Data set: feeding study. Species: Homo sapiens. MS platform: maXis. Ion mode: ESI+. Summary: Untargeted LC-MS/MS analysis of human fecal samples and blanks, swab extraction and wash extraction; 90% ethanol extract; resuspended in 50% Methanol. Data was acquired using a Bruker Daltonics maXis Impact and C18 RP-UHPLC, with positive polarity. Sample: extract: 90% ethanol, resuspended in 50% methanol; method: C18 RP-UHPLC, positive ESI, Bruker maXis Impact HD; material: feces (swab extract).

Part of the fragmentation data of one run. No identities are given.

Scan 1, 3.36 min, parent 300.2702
72.0826(54)
84.0811(50)
97.0667(148)
100.0765(55)
109.0650(50)
114.0548(50)
120.0826(57)
123.0818(157)
126.0603(57)
128.1087(797)
129.1132(93)
132.0859(86)
139.0789(88)
142.1243(999)
143.1323(59)
156.1419(118)
159.0847(57)
193.1373(89)
207.1156(54)
237.1696(108)
300.2690(341)

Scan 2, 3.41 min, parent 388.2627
87.0468(58)
89.0613(913)
133.0883(999)
134.0916(73)
177.1156(342)
221.1436(42)
327.2100(45)
371.2350(167)

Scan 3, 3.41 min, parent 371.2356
87.0461(76)
89.0612(999)
123.0854(41)
133.0882(703)
134.0916(57)
177.1151(128)

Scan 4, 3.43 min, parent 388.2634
89.0613(999)
90.0637(65)
133.0889(956)
134.0915(65)
177.1156(392)
221.1447(48)
371.2371(76)

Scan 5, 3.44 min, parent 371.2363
87.0459(50)
89.0611(999)
90.0646(45)
133.0884(890)
134.0918(43)
151.0327(47)
177.1163(203)
261.0487(46)

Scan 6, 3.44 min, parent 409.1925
349.1911(381)
350.1942(60)
407.1979(999)
409.1949(130)

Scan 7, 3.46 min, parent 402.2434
87.0479(122)
89.0621(442)
103.0412(999)
103.0799(54)
110.0737(70)
116.0744(57)
120.0807(92)
131.0739(129)
133.0886(469)
134.0948(67)
147.0674(106)
154.0904(61)
155.0355(65)
163.0991(53)
165.1107(48)
167.1588(54)
170.0680(48)
175.1002(111)
177.1167(135)
207.1239(71)
235.1183(65)
251.1527(59)
269.1152(56)
339.2114(58)
349.1905(300)
385.2144(91)
400.1709(57)
402.2424(88)

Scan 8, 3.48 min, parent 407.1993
136.0828(17)
166.0869(14)
194.0846(24)
223.1064(16)
251.0967(21)
251.1329(15)
252.1642(15)
276.1127(18)
277.1227(33)
323.1268(19)
349.1926(338)
350.1928(60)
361.2431(15)
407.1993(999)

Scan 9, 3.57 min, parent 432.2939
89.0623(729)
133.0896(999)
134.0930(57)
177.1176(320)
221.1444(59)
415.2664(110)

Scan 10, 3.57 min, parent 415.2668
87.0469(53)
89.0623(999)
90.0651(43)
133.0899(875)
134.0928(48)
177.1170(185)

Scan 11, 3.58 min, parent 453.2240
111.0477(15)
267.1284(20)
393.2218(45)
394.2259(19)
451.2290(353)
453.2243(999)

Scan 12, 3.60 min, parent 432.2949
87.0465(80)
89.0621(917)
103.0423(70)
133.0900(999)
134.0936(93)
177.1180(322)
371.2399(42)
415.2673(140)

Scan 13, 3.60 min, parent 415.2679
87.0456(60)
89.0623(999)
133.0900(603)
177.1186(150)

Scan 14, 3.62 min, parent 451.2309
175.0911(14)
393.2237(324)
394.2285(58)
451.2306(999)

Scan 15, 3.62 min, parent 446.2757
84.0828(79)
87.0467(185)
89.0625(439)
103.0428(999)
120.0874(75)
121.0932(83)
130.0683(123)
131.0758(164)
133.0908(516)
138.0970(75)
147.0703(108)
148.0819(66)
157.0782(69)
170.0898(64)
173.0830(67)
175.0961(183)
177.1158(82)
191.0503(59)
213.1363(62)
223.1161(87)
251.0884(59)
273.1809(62)
302.1617(92)
393.2255(373)
429.2442(98)
443.2630(63)
444.2430(61)
444.2825(64)

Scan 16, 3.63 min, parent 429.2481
87.0459(130)
89.0627(999)
97.0331(82)
103.0413(489)
131.0772(73)
133.0911(674)
136.0813(68)
138.0951(66)
147.0699(120)
148.0819(69)
155.1177(70)
165.0621(74)
173.1353(68)
177.1172(275)
187.1152(68)
191.0947(81)
193.0981(84)
195.1183(77)
196.0578(75)
209.0837(122)
236.0991(75)
237.0925(150)
249.1197(87)
251.1126(73)
255.1064(616)
256.1114(259)
295.1270(96)
299.1318(103)

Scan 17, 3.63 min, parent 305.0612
109.0693(42)
110.0745(189)
123.0484(296)
140.0302(202)
142.0269(68)
158.0520(213)
165.0270(907)
166.0298(92)
167.0237(326)
168.0254(48)
193.0228(122)
195.0197(46)
239.1796(78)
240.0989(150)
258.0423(60)
275.0676(133)
277.0634(54)
303.0635(999)
305.0613(359)

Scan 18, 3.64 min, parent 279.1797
79.0571(71)
81.0727(48)
84.0833(78)
86.0995(155)
93.0710(41)
97.0676(50)
103.0562(169)
110.0747(91)
119.0896(52)
120.0843(999)
121.0893(183)
123.0836(131)
131.0868(58)
135.0843(44)
136.0777(49)
145.0211(60)
147.0850(51)
149.1068(40)
161.1029(44)
162.1362(48)
165.1028(50)
166.0900(54)
168.0832(44)
218.1624(117)
220.1397(62)
222.0882(44)

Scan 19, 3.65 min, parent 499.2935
87.0474(347)
89.0635(853)
95.0528(92)
99.0475(438)
110.0745(236)
111.0480(404)
116.0753(110)
125.0638(247)
129.0585(210)
133.0902(999)
137.0658(187)
151.1020(141)
155.0759(498)
156.0816(483)
173.0863(157)
175.1028(131)
177.1186(191)
195.1287(134)
243.1303(105)
261.1420(134)
287.1594(133)
434.2786(174)
435.2821(89)
452.2913(387)
454.3016(186)
479.2647(183)
480.2867(324)
497.2737(199)

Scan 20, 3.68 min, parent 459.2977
87.0466(75)
89.0628(999)
90.0669(42)
133.0907(979)
134.0940(69)
177.1185(260)

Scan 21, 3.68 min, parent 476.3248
87.0467(46)
89.0629(730)
133.0906(999)
134.0939(72)
177.1182(362)
221.1469(44)
459.2976(117)

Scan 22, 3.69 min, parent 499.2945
452.2917(68)
496.2635(101)
497.2558(999)

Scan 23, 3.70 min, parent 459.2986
87.0462(53)
89.0630(937)
90.0669(46)
131.0760(46)
133.0907(999)
134.0943(56)
177.1182(193)
314.1959(58)
342.1959(145)

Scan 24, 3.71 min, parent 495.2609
437.2541(196)
438.2568(46)
495.2608(999)

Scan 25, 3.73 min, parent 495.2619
87.0462(8)
110.0752(9)
156.0818(9)
209.0876(8)
437.2547(192)
438.2568(44)
452.2959(14)
493.2880(15)
495.2617(999)

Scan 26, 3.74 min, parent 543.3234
83.0506(65)
87.0473(343)
89.0634(859)
99.0474(430)
111.0480(412)
125.0648(278)
129.0591(140)
131.0763(169)
133.0909(999)
134.0961(105)
137.0651(131)
151.1014(69)
155.0764(658)
156.0804(78)
173.0887(180)
175.1033(81)
177.1199(277)
195.1285(114)
199.1062(96)
217.1147(95)
239.1618(65)
243.1330(166)
261.1438(65)
287.1639(127)
305.1723(110)
523.2924(87)
541.3026(259)
543.3221(126)

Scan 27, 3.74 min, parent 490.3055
86.0998(182)
87.0466(156)
89.0625(188)
103.0434(999)
130.0897(142)
133.0916(629)
136.0795(171)
146.0324(103)
147.0708(144)
148.0674(120)
164.0764(110)
175.1057(135)
177.1178(197)
180.1060(110)
201.1369(155)
206.0869(107)
210.1357(217)
217.1425(111)
219.1245(124)
229.1378(138)
247.1172(150)
267.1326(113)
291.2033(132)
293.1860(113)
317.1797(111)
437.2556(534)
444.2502(104)
488.2263(124)

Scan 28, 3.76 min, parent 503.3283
87.0478(71)
89.0633(874)
90.0669(53)
131.0758(41)
133.0913(999)
134.0956(71)
177.1195(266)

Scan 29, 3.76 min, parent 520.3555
87.0478(44)
89.0633(627)
131.0760(45)
133.0914(999)
134.0951(77)
177.1196(386)
221.1481(76)
503.3280(151)

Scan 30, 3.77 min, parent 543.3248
133.0921(49)
541.2850(999)
